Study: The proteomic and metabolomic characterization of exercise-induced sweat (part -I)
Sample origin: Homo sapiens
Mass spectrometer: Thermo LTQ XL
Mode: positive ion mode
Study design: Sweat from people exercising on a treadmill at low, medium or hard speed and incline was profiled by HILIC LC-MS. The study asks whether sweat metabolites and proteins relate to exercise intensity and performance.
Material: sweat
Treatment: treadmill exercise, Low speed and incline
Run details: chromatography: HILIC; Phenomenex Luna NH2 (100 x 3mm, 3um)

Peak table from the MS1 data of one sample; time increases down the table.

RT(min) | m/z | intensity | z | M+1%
5.72 | 90.091 | 1.2e5 | - | -
5.72 | 73.076 | 1.1e5 | - | -
5.77 | 65.019 | 1.0e5 | - | -
5.77 | 60.044 | 1.1e5 | - | -
5.78 | 83.060 | 7.6e4 | - | -
5.81 | 90.091 | 8.8e4 | - | -
5.86 | 90.091 | 1.1e5 | - | -
5.89 | 75.099 | 1.2e5 | - | -
5.90 | 65.019 | 1.2e5 | - | -
5.99 | 75.099 | 1.2e5 | - | -
6.02 | 186.896 | 1.1e5 | - | -
6.04 | 106.049 | 1.2e5 | - | -
6.07 | 81.988 | 1.1e5 | - | -
6.12 | 86.096 | 1.2e5 | - | -
6.12 | 83.060 | 8.1e4 | - | -
6.20 | 73.076 | 8.9e4 | - | -
6.24 | 81.987 | 1.0e5 | - | -
6.29 | 72.080 | 1.1e5 | - | -
6.35 | 72.081 | 1.2e5 | - | -
6.41 | 73.076 | 1.2e5 | - | -
6.44 | 269.161 | 1.0e5 | - | -
6.50 | 76.039 | 1.0e5 | - | -
6.51 | 115.086 | 1.2e5 | - | -
6.58 | 75.099 | 1.2e5 | - | -
6.58 | 111.055 | 1.2e5 | - | -
6.63 | 86.097 | 1.2e5 | - | -
6.76 | 115.087 | 8.7e4 | - | -
6.82 | 186.898 | 1.0e5 | - | -
6.92 | 90.091 | 1.1e5 | - | -
6.94 | 86.097 | 1.1e5 | - | -
6.99 | 73.076 | 1.2e5 | - | -
7.05 | 86.096 | 1.1e5 | - | -
7.17 | 73.076 | 1.0e5 | - | -
7.28 | 139.118 | 1.2e5 | - | -
7.33 | 115.086 | 9.8e4 | - | -
7.36 | 84.081 | 1.2e5 | - | -
7.43 | 139.118 | 9.3e4 | - | -
7.51 | 139.118 | 1.1e5 | - | -
7.62 | 139.118 | 1.2e5 | - | -
7.72 | 139.118 | 1.2e5 | - | -
